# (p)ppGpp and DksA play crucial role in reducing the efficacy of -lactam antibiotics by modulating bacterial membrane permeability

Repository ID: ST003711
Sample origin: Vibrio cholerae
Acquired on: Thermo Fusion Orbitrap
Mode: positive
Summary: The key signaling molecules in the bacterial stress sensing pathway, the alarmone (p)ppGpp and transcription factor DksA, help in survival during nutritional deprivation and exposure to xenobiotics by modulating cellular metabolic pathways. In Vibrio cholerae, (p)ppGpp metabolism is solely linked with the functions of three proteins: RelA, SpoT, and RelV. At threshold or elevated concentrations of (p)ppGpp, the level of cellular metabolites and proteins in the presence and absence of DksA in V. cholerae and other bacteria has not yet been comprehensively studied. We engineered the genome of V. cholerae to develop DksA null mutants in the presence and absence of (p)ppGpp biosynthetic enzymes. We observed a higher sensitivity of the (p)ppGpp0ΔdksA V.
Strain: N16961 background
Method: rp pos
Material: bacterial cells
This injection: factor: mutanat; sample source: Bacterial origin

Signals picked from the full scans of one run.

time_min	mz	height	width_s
5.98	211.1329	5.4e3	21
5.98	105.0398	4.9e3	12
5.98	153.0070	4.6e3	50
6.01	148.9757	2.7e4	9
6.01	591.2986	2.7e4	5
6.01	330.2025	1.1e4	9
6.01	241.2049	7.7e3	28
6.01	243.1956	6.3e3	39
6.01	95.0605	6.1e3	67
6.01	143.0816	5.1e3	39
6.01	100.0839	4.7e3	20
6.01	152.0165	4.7e3	12
6.01	158.0812	4.5e3	12
6.01	227.9384	4.4e3	11
6.04	808.1468	2.4e4	5
6.04	348.0704	1.8e4	7
6.04	138.0550	1.6e4	37
6.04	229.1799	7.8e3	236
6.04	115.0388	6.5e3	25
6.04	179.1053	5.3e3	23
6.04	285.2789	5.2e3	39
6.04	227.2370	4.8e3	20
6.07	305.1571	3.5e4	7
6.07	300.2010	2.2e4	9
6.07	447.2450	1.3e4	9
6.07	448.5765	1.2e4	30
6.07	374.2288	1.1e4	9
6.07	218.1832	4.1e3	9
6.10	115.0755	3.4e4	509
6.10	283.1752	3.3e4	7
6.10	249.1851	7.3e3	16
6.10	201.1122	4.5e3	11
6.13	388.8358	2.8e4	16
6.13	261.1446	1.5e4	11
6.13	326.2076	9.1e3	7
6.13	596.2679	9.1e3	11
6.13	208.1778	8.5e3	112
6.13	161.0961	5.5e3	23
6.13	393.2977	4.5e3	18
6.16	148.9758	3.3e4	12
6.16	448.9107	8.2e3	18
6.16	198.0373	4.1e3	27
6.16	88.0394	3.8e3	16
6.19	129.0544	7.6e3	20
6.19	336.1918	6.6e3	12
6.19	217.0319	5.9e3	16
6.19	141.0547	4.6e3	37
6.19	139.1392	4.6e3	16
6.19	134.0380	4.0e3	16
6.22	359.2290	2.4e4	5
6.22	225.1823	1.3e4	179
6.22	255.1721	1.1e4	117
6.22	217.1071	9.4e3	153
6.22	183.0992	8.4e3	46
6.22	203.0163	8.0e3	225
6.22	136.0758	6.1e3	18
6.22	152.9693	5.9e3	94
6.22	137.0596	5.8e3	30
6.22	239.0762	4.4e3	14
6.22	215.2006	4.3e3	18
6.25	102.0915	3.2e4	450
6.25	373.0378	2.6e4	9
6.25	368.0824	1.7e4	7
6.25	215.0890	1.6e4	9
6.25	253.2527	7.9e3	149
6.25	167.0683	6.5e3	50
6.25	265.2164	6.0e3	20
6.25	175.0965	5.3e3	21
6.28	181.0288	2.4e4	211
6.28	366.2025	1.5e4	7
6.28	110.1047	7.2e3	108
6.28	313.2140	5.7e3	101
6.28	223.0954	4.0e3	18
6.28	251.2006	3.5e3	14
6.31	153.0339	2.9e4	231
6.31	417.2345	2.8e4	7
6.31	141.0911	1.9e4	66
6.31	189.0158	8.8e3	11
6.31	238.0789	7.4e3	124
6.31	234.9461	6.4e3	12
6.31	104.0707	6.0e3	53
6.31	165.1387	6.0e3	11
6.31	158.0812	5.3e3	73
6.31	165.1638	4.0e3	14
6.34	135.0233	1.2e4	133
6.34	404.1270	1.1e4	232
6.34	455.4073	8.1e3	144
6.34	173.9849	5.5e3	21
6.34	332.2796	4.4e3	30
6.37	447.2094	3.6e4	5
6.37	429.2345	3.0e4	9
6.37	507.2120	2.4e4	7
6.37	389.2396	1.8e4	7
6.37	271.1709	1.2e4	9
6.37	299.1264	7.3e3	110
6.37	151.0753	7.0e3	28
6.37	255.1956	5.7e3	34
6.37	193.1224	5.1e3	14
6.40	365.2291	8.2e3	7
6.40	172.1414	5.8e3	48
